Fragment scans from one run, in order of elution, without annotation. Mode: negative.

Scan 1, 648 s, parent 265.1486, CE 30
m/z	intensité
265.1488	999
96.9591	996

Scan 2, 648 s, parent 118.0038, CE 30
m/z	intensité
66.0086	999
118.0039	186
100.9247	48

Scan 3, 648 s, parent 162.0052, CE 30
m/z	intensité
115.9198	999
118.0150	247
66.0085	160
116.9199	77
61.9871	70

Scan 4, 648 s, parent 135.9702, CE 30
m/z	intensité
135.9703	999
66.0087	277
93.0197	200
65.0132	192
100.9249	187
99.9247	181
80.9640	83
65.9972	67
105.9593	51
122.8494	44
87.9996	41
109.8939	38
70.9431	31

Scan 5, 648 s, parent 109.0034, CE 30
m/z	intensité
109.0038	999
81.9923	455
99.9252	261
66.0085	253
76.0530	180
69.9974	170
55.9538	146

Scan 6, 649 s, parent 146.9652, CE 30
m/z	intensité
61.9871	999

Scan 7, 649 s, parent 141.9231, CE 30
m/z	intensité
99.9248	999
109.9330	101
100.9249	67
141.9230	61

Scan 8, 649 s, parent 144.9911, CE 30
m/z	intensité
80.9946	999
115.9198	649
144.9916	59
116.9202	52
118.0155	51
94.0035	46
62.9876	45
65.9972	43

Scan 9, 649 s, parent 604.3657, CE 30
m/z	intensité
61.9871	999

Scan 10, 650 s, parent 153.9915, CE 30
m/z	intensité
87.9993	999
153.9916	826
127.0255	573
85.0033	318
103.9944	66
80.9638	46

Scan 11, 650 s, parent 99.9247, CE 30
m/z	intensité
99.9248	999
85.7740	12
52.1912	11

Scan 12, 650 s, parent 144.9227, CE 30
m/z	intensité
80.9946	999
115.9199	848
94.0036	133
66.0084	55
62.9874	47
118.0155	45

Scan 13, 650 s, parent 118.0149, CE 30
m/z	intensité
66.0086	999
118.0151	692
100.9249	68

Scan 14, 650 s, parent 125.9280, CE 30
m/z	intensité
125.9281	999
105.9036	10

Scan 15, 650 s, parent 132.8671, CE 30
m/z	intensité
132.8671	999
115.9198	362
68.9945	309
112.9847	81
65.9972	37
90.0085	24
115.0024	21
77.0132	19
111.9324	19

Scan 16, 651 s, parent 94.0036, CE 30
m/z	intensité
94.0035	999
66.0085	244
65.9973	162
80.4846	146
68.1897	133
63.8106	114
60.1850	111

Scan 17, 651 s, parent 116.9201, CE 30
m/z	intensité
99.9248	999
66.0086	392
90.0087	126
100.9249	107

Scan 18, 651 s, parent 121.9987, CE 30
m/z	intensité
96.0194	999
61.9871	469
121.9992	169
81.0807	110
76.8951	96

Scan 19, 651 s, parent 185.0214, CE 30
m/z	intensité
90.0088	999
185.0224	253
165.1411	65
66.0084	51

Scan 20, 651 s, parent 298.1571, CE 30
m/z	intensité
298.1573	999
183.0125	649
184.0162	221
165.1482	113
169.1767	63
170.0046	59
54.9226	52
231.1493	51
102.0316	51
77.0675	49
123.0668	46
73.9107	45

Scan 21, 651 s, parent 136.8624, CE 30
m/z	intensité
136.8625	999
99.9247	447
65.9971	221
65.0131	192
66.0085	109
93.0193	80

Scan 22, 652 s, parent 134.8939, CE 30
m/z	intensité
134.8939	999
99.9249	28
121.1257	6

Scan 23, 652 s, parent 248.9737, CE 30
m/z	intensité
248.9740	999
165.1526	85
165.1415	52
62.9160	51
233.9809	49
161.0828	46
149.0234	44
61.9495	43

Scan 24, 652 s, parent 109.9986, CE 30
m/z	intensité
109.9987	999
99.9248	41
65.9974	23
66.9776	20
66.0084	17

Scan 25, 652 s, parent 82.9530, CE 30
m/z	intensité
82.9530	999
66.9580	57

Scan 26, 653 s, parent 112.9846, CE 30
m/z	intensité
68.9946	999

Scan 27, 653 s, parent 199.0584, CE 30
m/z	intensité
61.9872	999

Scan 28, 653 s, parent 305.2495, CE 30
m/z	intensité
305.2494	999
59.0125	110
165.1514	52
165.0961	31
299.2121	31
66.9995	30
123.8812	29
64.0365	23

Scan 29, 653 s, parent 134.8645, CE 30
m/z	intensité
134.8653	999
99.9247	584

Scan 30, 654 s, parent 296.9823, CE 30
m/z	intensité
183.0121	999
112.9846	412
68.9946	222

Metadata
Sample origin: Homo sapiens
Instrument: Thermo Q Exactive Orbitrap
Preparation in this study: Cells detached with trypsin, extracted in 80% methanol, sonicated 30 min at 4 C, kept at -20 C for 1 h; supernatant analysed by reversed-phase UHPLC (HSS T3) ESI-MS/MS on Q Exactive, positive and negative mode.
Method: negative mode, reversed phase
Material: cultured cells
Strain: 5637 bladder cancer cell line
Time: 24 h
Treatment: normoxia (control)
Project: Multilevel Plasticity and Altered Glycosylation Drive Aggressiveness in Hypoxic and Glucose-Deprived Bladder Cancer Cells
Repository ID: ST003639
